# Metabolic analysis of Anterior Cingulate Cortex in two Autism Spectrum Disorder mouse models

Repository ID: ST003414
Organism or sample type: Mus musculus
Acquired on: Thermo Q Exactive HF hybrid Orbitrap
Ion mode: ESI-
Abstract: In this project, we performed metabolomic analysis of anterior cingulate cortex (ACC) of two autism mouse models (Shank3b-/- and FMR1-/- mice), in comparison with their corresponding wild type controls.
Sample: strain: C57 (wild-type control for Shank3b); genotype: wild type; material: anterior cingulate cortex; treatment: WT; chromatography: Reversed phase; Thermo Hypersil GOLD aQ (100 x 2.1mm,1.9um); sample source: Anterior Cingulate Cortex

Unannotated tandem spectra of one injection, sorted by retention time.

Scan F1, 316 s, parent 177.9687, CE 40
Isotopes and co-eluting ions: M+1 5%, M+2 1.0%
+++ (>33%)	59.0141
+ (<8%)	85.9267; 90.9240; 91.9215; 91.9318; 92.9292; 106.9188; 129.9077; 151.9531; 173.8629; 177.9681

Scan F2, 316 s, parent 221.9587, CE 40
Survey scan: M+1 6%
+++ (>33%)	59.0141; 177.9689
++ (8-33%)	50.0934; 51.6072; 54.8780; 58.8414; 59.9301; 73.5873; 151.6093; 162.2447

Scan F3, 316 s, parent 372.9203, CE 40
+++ (>33%)	59.0140
++ (8-33%)	174.9367; 235.9742; 256.7519; 275.1020; 328.3789

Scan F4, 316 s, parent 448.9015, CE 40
+++ (>33%)	64.8821; 96.0892; 164.9808; 214.7668; 255.1190; 310.3476

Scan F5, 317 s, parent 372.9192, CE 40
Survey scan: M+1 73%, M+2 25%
+++ (>33%)	59.0141
++ (8-33%)	58.8455; 77.1946; 97.7356; 115.9211; 157.3022; 197.3799; 236.9719

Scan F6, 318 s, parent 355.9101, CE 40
+++ (>33%)	59.0141; 65.0482; 83.9575; 94.0222; 156.9065; 165.0505; 307.6753; 350.2411

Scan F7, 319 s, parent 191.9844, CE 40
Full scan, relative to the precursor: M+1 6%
+++ (>33%)	59.0141
+ (<8%)	64.9625; 91.9315; 95.0960; 107.9270; 119.0383; 150.9341

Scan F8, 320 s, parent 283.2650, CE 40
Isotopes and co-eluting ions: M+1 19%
+++ (>33%)	283.2650
+ (<8%)	283.1911; 283.3411; 283.3542

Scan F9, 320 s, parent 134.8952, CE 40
+++ (>33%)	134.8951
+ (<8%)	99.9261; 121.1097

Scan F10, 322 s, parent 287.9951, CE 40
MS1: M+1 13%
+++ (>33%)	59.0140
+ (<8%)	119.5763; 132.5869; 155.2028; 220.5460

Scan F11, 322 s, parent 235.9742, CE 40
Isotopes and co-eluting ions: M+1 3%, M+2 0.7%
+++ (>33%)	59.0140
+ (<8%)	60.0175; 191.9846; 208.9511; 235.9739

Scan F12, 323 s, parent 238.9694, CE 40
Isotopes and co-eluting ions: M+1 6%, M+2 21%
+++ (>33%)	59.0141; 116.9289
++ (8-33%)	142.9250; 194.9068
+ (<8%)	60.0174; 61.0183; 117.9294; 152.9329; 176.8957; 194.9806; 195.9077; 211.9467; 214.9756; 220.9032; 238.9690
